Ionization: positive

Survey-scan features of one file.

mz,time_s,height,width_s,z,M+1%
573.449,58,2.4e5,9,-,-
597.486,58,1.7e5,9,-,-
564.358,58,1.7e5,9,1,58
585.448,58,1.6e5,9,-,-
584.545,58,1.4e5,9,-,-
566.604,58,1.4e5,9,-,-
551.387,58,1.2e5,9,2,107
558.442,58,1.1e5,9,-,-
580.441,58,1.1e5,9,-,-
575.411,58,1.0e5,9,-,-
585.482,58,1.0e5,9,-,-
552.507,58,3.0e6,9,1,18
564.467,58,1.2e6,9,-,-
577.443,58,7.4e5,9,-,-
559.433,58,2.8e5,9,-,-
589.516,58,1.8e5,9,1,61
559.131,58,1.6e5,9,1,43
569.569,58,1.4e5,9,-,-
554.372,58,1.3e5,9,-,-
555.173,58,1.3e5,9,-,-
568.798,58,8.4e4,7,-,-
562.314,59,1.7e6,9,-,-
561.398,59,1.0e6,9,1,35
575.463,59,7.7e5,9,-,-
558.558,59,5.5e5,9,-,-
571.473,59,3.9e5,9,-,-
571.572,59,2.7e5,9,-,-
566.522,59,2.4e5,9,-,-
596.597,59,2.2e5,9,-,-
595.382,59,2.0e5,9,1,45
550.468,59,1.9e5,9,-,-
579.291,59,1.6e5,9,-,-
593.453,59,1.5e5,8,-,-
572.385,59,1.4e5,9,-,-
550.557,59,1.4e5,9,-,-
570.529,59,1.0e5,9,-,-
557.413,59,9.5e4,6,-,-
572.426,59,8.1e4,8,-,-
554.550,59,7.9e4,9,-,-
575.284,60,2.0e6,9,1,28
583.542,60,4.1e5,9,-,-
550.449,60,2.1e5,9,-,-
569.490,60,2.0e5,9,-,-
581.540,60,2.0e5,9,-,-
563.205,60,1.6e5,9,-,-
597.341,60,1.5e5,7,-,-
572.468,60,1.4e5,9,-,-
574.437,60,1.2e5,9,-,-
568.477,60,1.1e5,9,-,-
552.375,60,2.1e6,9,-,-
561.448,60,1.1e6,9,-,-
577.480,60,9.3e5,9,1,48
560.304,60,8.9e5,9,-,-
556.442,60,5.9e5,9,-,-
557.527,60,5.0e5,9,1,41
557.439,60,4.4e5,9,-,-
569.382,60,4.2e5,9,-,-
568.565,60,3.7e5,9,-,-
553.461,60,3.0e5,9,1,49
557.490,60,2.8e5,9,-,-
592.260,60,2.4e5,9,1,55
589.430,60,2.0e5,9,-,-
567.303,60,1.6e5,9,-,-
597.520,60,1.3e5,9,-,-
578.586,60,1.1e5,9,-,-
576.412,60,1.1e5,9,-,-
559.517,61,3.5e7,9,1,39
587.548,61,2.3e7,9,1,39
591.495,61,1.0e7,9,1,38
551.503,61,7.4e6,9,-,-
565.566,61,7.2e6,9,1,38
561.311,61,4.4e6,9,-,-
563.464,61,3.3e6,9,-,-
579.534,61,3.1e6,9,-,-
575.494,61,1.8e6,9,-,-
589.480,61,1.5e6,9,1,42
593.597,61,1.1e6,9,-,-
563.503,61,9.4e5,9,1,43
550.491,61,9.3e5,9,-,-
574.489,61,7.3e5,9,-,-
556.511,61,3.2e5,9,-,-
578.447,61,3.0e5,9,-,-
569.526,61,2.9e5,9,-,-
585.558,61,2.6e5,9,-,-
586.359,61,2.6e5,9,-,-
571.542,61,2.3e5,9,1,41
572.344,61,2.1e5,9,-,-
599.537,61,1.9e5,4,-,-
562.563,61,1.6e5,9,-,-
588.374,61,1.5e5,9,-,-
595.604,61,1.2e5,8,-,-
577.416,61,1.2e5,9,-,-
590.593,61,9.3e4,9,-,-
576.265,61,8.6e4,9,-,-
597.601,61,8.6e4,9,-,-
598.489,61,8.0e4,9,-,-
640.503,63,4.6e5,9,-,-
613.339,63,4.5e5,9,-,-
647.528,63,4.3e5,9,-,-
625.548,63,2.3e5,9,-,-
603.346,63,1.8e5,9,-,-
601.590,63,1.5e5,6,-,-
621.629,63,1.4e5,9,-,-
601.478,64,8.7e5,9,-,-
629.315,64,6.4e5,9,-,-
640.587,64,2.8e5,9,-,-
619.917,64,2.5e5,9,-,-
618.545,64,2.1e5,9,-,-
619.438,64,2.0e5,9,-,-
620.597,64,1.7e5,9,-,-
623.399,64,1.5e5,8,-,-
644.493,65,8.3e5,9,-,-
639.406,65,5.7e5,9,-,-
633.539,65,4.3e5,9,-,-
625.395,65,4.1e5,9,-,-
647.386,65,3.9e5,9,-,-
606.619,65,3.4e5,9,-,-
619.468,65,2.0e5,3,-,-
625.422,65,1.8e5,9,-,-
631.384,65,1.6e5,5,-,-
621.312,65,1.6e5,9,-,-
642.542,65,1.3e5,4,-,-
626.365,65,1.3e5,6,-,-
623.619,65,1.3e5,7,-,-
638.569,65,1.3e5,5,-,-
634.613,65,1.1e5,9,-,-
637.390,65,3.5e5,9,-,-
647.400,65,3.0e5,9,-,-
635.377,65,2.4e5,9,-,-
608.523,65,2.3e5,9,-,-
625.921,65,2.3e5,9,2,90
643.561,65,1.8e5,9,-,-
602.389,65,1.8e5,9,-,-
618.482,65,1.7e5,9,-,-
644.458,65,1.7e5,6,-,-
607.532,65,1.1e5,3,-,-
614.570,66,1.3e6,9,-,-
642.510,66,5.8e5,9,-,-
622.399,66,4.4e5,9,-,-
619.883,66,2.9e5,9,-,-
615.456,66,2.8e5,9,2,86
615.528,66,2.8e5,9,-,-
644.883,66,2.1e5,9,-,-
614.513,66,1.7e5,9,3,134
639.572,66,1.6e5,8,-,-
623.524,67,3.5e5,9,-,-
644.595,67,3.4e5,9,-,-
618.227,67,2.6e5,9,-,-
622.839,67,1.8e5,9,-,-
639.351,67,1.8e5,9,-,-
604.414,67,1.8e5,6,-,-
632.113,67,1.7e5,9,-,-
629.510,68,5.5e5,9,-,-
632.634,68,3.9e5,9,-,-
611.465,68,3.9e5,9,-,-
625.588,68,3.5e5,9,-,-
606.428,68,2.8e5,9,-,-
603.604,68,1.9e5,9,-,-
634.648,68,1.7e5,9,-,-
637.830,68,1.6e5,9,-,-
600.546,68,1.4e5,5,-,-
626.517,68,9.7e5,9,-,-
614.876,68,2.7e5,9,-,-
615.139,68,2.6e5,9,1,55
607.522,68,2.0e5,9,-,-
601.442,68,1.9e5,9,-,-
609.326,68,1.9e5,6,-,-
620.633,68,1.9e5,9,-,-
622.617,68,1.8e5,9,-,-
625.479,68,1.6e5,5,-,-
640.538,68,1.6e5,6,-,-
617.618,68,1.5e5,9,-,-
602.358,68,1.4e5,8,-,-
641.508,69,1.0e6,9,-,-
646.545,69,5.1e5,9,-,-
638.476,69,4.5e5,9,-,-
641.586,69,2.8e5,9,-,-
604.463,69,2.3e5,9,-,-
617.932,69,2.1e5,9,-,-
613.446,69,1.8e5,8,-,-
632.348,69,1.6e5,9,-,-
623.954,69,1.3e5,7,2,102
643.489,70,2.5e5,9,-,-
612.322,70,2.3e5,9,-,-
616.530,70,2.1e5,9,-,-
647.932,70,2.0e5,9,-,-
646.610,70,1.7e5,6,-,-
614.379,70,1.4e5,9,-,-
621.569,70,1.2e5,8,-,-
646.883,70,1.2e5,6,-,-
636.889,70,9.8e4,7,-,-
625.515,70,2.2e6,9,-,-
602.521,70,1.4e6,9,-,-
612.359,70,4.2e5,9,-,-
633.579,70,3.2e5,9,-,-
622.451,70,3.1e5,9,-,-
630.318,70,2.4e5,9,-,-
627.492,70,2.4e5,9,-,-
632.421,71,5.9e5,9,-,-
631.113,71,4.0e5,9,-,-
617.476,71,3.4e5,9,-,-
617.541,71,3.1e5,5,-,-
635.413,71,2.4e5,9,-,-
619.471,71,2.4e5,6,-,-
627.603,71,2.2e5,9,-,-
630.512,71,2.0e5,9,-,-
602.555,71,2.0e5,9,-,-
633.636,71,1.7e5,9,-,-
628.899,71,1.6e5,9,-,-
603.389,71,1.6e5,9,-,-
603.907,71,1.5e5,9,-,-
659.448,73,4.9e5,9,-,-
663.546,74,7.4e5,9,-,-
663.391,74,5.8e5,4,-,-
656.385,74,5.4e5,9,-,-
691.367,74,2.5e5,4,-,-
661.537,75,6.3e6,9,-,-
675.263,75,6.3e5,9,-,-
664.529,75,5.3e5,9,-,-
664.340,75,4.3e5,9,-,-
668.619,75,3.6e5,9,-,-
676.603,75,8.3e5,9,-,-
657.505,75,5.6e5,9,-,-
653.282,75,5.4e5,9,-,-
658.509,75,4.4e5,9,-,-
699.407,75,4.3e5,9,-,-
673.538,75,3.8e5,6,-,-
682.487,75,3.5e5,9,-,-
663.378,76,1.0e6,9,-,-
669.557,76,9.0e5,9,1,53
677.511,76,8.9e5,9,-,-
683.542,77,3.0e6,9,-,-
669.437,77,1.8e6,9,1,48
666.488,77,6.2e5,5,-,-
685.498,77,6.2e5,9,-,-
672.624,77,4.2e5,9,-,-
663.335,78,1.1e6,9,-,-
679.309,78,6.2e5,9,-,-
695.391,78,5.7e5,9,-,-
672.523,78,3.2e5,8,-,-
687.571,78,5.0e6,9,-,-
685.513,78,1.0e6,9,-,-
663.514,78,9.6e5,9,1,56
674.587,78,7.8e5,9,-,-
689.448,78,6.5e5,9,-,-
657.365,78,4.3e5,9,-,-
669.334,78,3.9e5,9,-,-
679.416,79,2.6e6,9,-,-
691.545,79,1.3e6,9,-,-
694.566,79,7.8e5,9,1,60
659.521,80,1.3e6,9,1,48
675.550,80,6.3e5,9,-,-
684.612,80,5.6e5,9,-,-
686.202,80,5.3e5,9,-,-
670.410,80,4.6e5,9,-,-
671.611,80,4.0e5,9,-,-
662.540,80,2.8e6,9,-,-
688.574,80,2.4e6,9,-,-
694.493,80,1.4e6,9,1,52
686.556,80,1.1e6,9,-,-
656.582,80,9.1e5,9,-,-
673.339,80,6.0e5,9,-,-
659.286,80,5.4e5,9,-,-
658.612,80,3.9e5,9,-,-
666.425,80,3.8e5,9,-,-
689.569,81,3.5e6,9,-,-
680.478,81,2.4e6,9,-,-
684.546,81,1.5e6,9,-,-
666.617,81,9.1e5,9,-,-
685.203,81,7.0e5,9,-,-
732.420,83,1.7e5,8,-,-
727.512,83,1.6e5,9,-,-
731.495,83,1.2e5,9,-,-
721.506,84,1.4e6,9,-,-
702.546,84,5.4e5,9,-,-
712.544,84,3.2e5,9,-,-
700.410,84,3.0e5,9,-,-
707.520,84,8.8e4,4,-,-
732.667,85,8.2e5,9,-,-
707.362,85,6.2e5,9,1,43
736.576,85,3.1e5,9,-,-
747.607,85,2.3e5,9,-,-
706.630,85,1.4e5,9,-,-
734.662,85,1.3e5,9,-,-
712.411,85,1.2e5,4,-,-
745.500,85,4.5e5,9,-,-
726.401,85,2.3e5,9,-,-
729.525,85,2.1e5,9,-,-
701.328,85,2.0e5,9,-,-
713.974,85,1.7e5,9,2,113
735.986,85,1.5e5,9,-,-
716.951,85,1.4e5,9,-,-
700.374,85,1.4e5,9,-,-
724.639,85,1.1e5,6,-,-
706.540,86,5.3e5,9,1,42
709.558,86,5.0e5,9,-,-
740.673,86,3.1e5,9,-,-
710.452,86,2.3e5,9,-,-
705.328,86,1.7e5,9,-,-
729.561,86,1.6e5,9,1,70
702.636,86,1.5e5,9,-,-
749.592,86,1.2e5,8,-,-
742.572,87,1.6e6,9,1,41
701.546,87,8.6e5,9,-,-
705.540,87,6.9e5,9,-,-
741.604,87,5.7e5,9,-,-
700.523,87,2.1e5,9,-,-
724.338,87,1.7e5,9,-,-
723.600,87,1.6e5,9,-,-
715.622,87,1.6e5,9,-,-
700.657,87,1.6e5,9,-,-
711.636,87,1.3e5,7,-,-
703.632,88,6.4e5,9,1,43
733.556,88,3.6e5,9,-,-
744.437,88,2.4e5,9,-,-
716.451,88,2.1e5,9,-,-
747.571,88,2.0e5,9,-,-
735.489,88,1.8e5,9,-,-
741.486,88,1.2e5,9,-,-
717.245,88,1.1e5,4,-,-
739.309,88,1.1e5,6,-,-
724.561,88,8.1e4,3,-,-
744.585,88,8.8e5,9,-,-
746.376,88,3.9e5,9,1,40
708.492,88,3.2e5,9,-,-
705.487,88,3.1e5,9,-,-
731.416,88,2.8e5,9,-,-
717.639,88,2.2e5,9,-,-
732.269,88,2.0e5,9,-,-
736.445,88,1.7e5,9,-,-
725.641,88,1.7e5,9,-,-
724.438,88,1.6e5,9,-,-
730.603,88,1.3e5,9,-,-
727.567,89,1.5e6,9,-,-
731.608,89,1.4e6,9,-,-
730.354,89,8.1e5,9,1,39
723.336,89,5.0e5,9,-,-
712.640,89,5.0e5,9,-,-
710.627,89,2.6e5,9,-,-
718.294,89,2.5e5,9,-,-
742.448,89,2.4e5,9,-,-
700.576,89,2.1e5,9,-,-
728.464,89,2.0e5,9,1,55
729.638,89,2.0e5,9,-,-
707.581,89,1.8e5,9,-,-
746.564,89,1.7e5,9,-,-
708.614,89,1.5e5,9,-,-
710.686,89,1.3e5,4,-,-
704.325,89,1.0e5,4,-,-
718.602,90,9.8e5,9,-,-
723.487,90,6.5e5,9,1,43
740.557,90,6.4e5,9,-,-
742.532,90,4.4e5,9,1,39
744.491,90,2.9e5,9,-,-
745.420,90,2.3e5,9,-,-
733.668,90,2.2e5,9,-,-
711.409,90,1.8e5,9,-,-
742.607,90,1.5e5,9,-,-
745.556,90,1.2e5,9,-,-
738.966,90,1.0e5,6,-,-
703.573,90,7.3e6,9,1,46
720.587,90,1.7e6,9,-,-
715.583,90,1.3e6,9,-,-
746.601,90,4.7e5,9,-,-
705.419,90,3.9e5,9,-,-
737.587,90,2.5e5,9,-,-
749.295,90,2.4e5,9,-,-
735.392,90,2.2e5,9,1,48
719.456,90,2.1e5,9,-,-
747.639,90,1.9e5,9,-,-
739.460,90,1.9e5,5,-,-
734.097,90,1.8e5,9,-,-
707.131,90,1.5e5,9,-,-
726.020,90,1.5e5,4,-,-
739.652,90,1.2e5,9,-,-
717.451,90,1.0e5,4,-,-
702.412,91,1.8e7,9,-,-
725.555,91,9.6e6,9,-,-
748.542,91,6.2e6,9,1,43
721.477,91,2.2e6,9,-,-
735.573,91,1.2e6,9,-,-
743.615,91,9.9e5,9,1,32
732.613,91,6.6e5,9,-,-
743.434,91,5.6e5,9,-,-
719.639,91,5.0e5,9,-,-
718.570,91,4.7e5,9,-,-
726.512,91,4.4e5,9,-,-
747.489,91,4.1e5,9,-,-
718.254,91,4.1e5,9,1,39
720.492,91,2.5e5,9,-,-
743.393,91,2.5e5,9,1,57
741.677,91,2.3e5,9,-,-
730.531,91,1.6e5,9,-,-
717.554,91,1.5e5,9,-,-
740.234,91,1.2e5,9,-,-
770.272,93,1.6e6,9,-,-
766.485,93,6.2e5,6,-,-
760.472,93,5.2e5,9,-,-
775.498,94,1.2e6,9,-,-
796.648,94,7.6e5,9,-,-
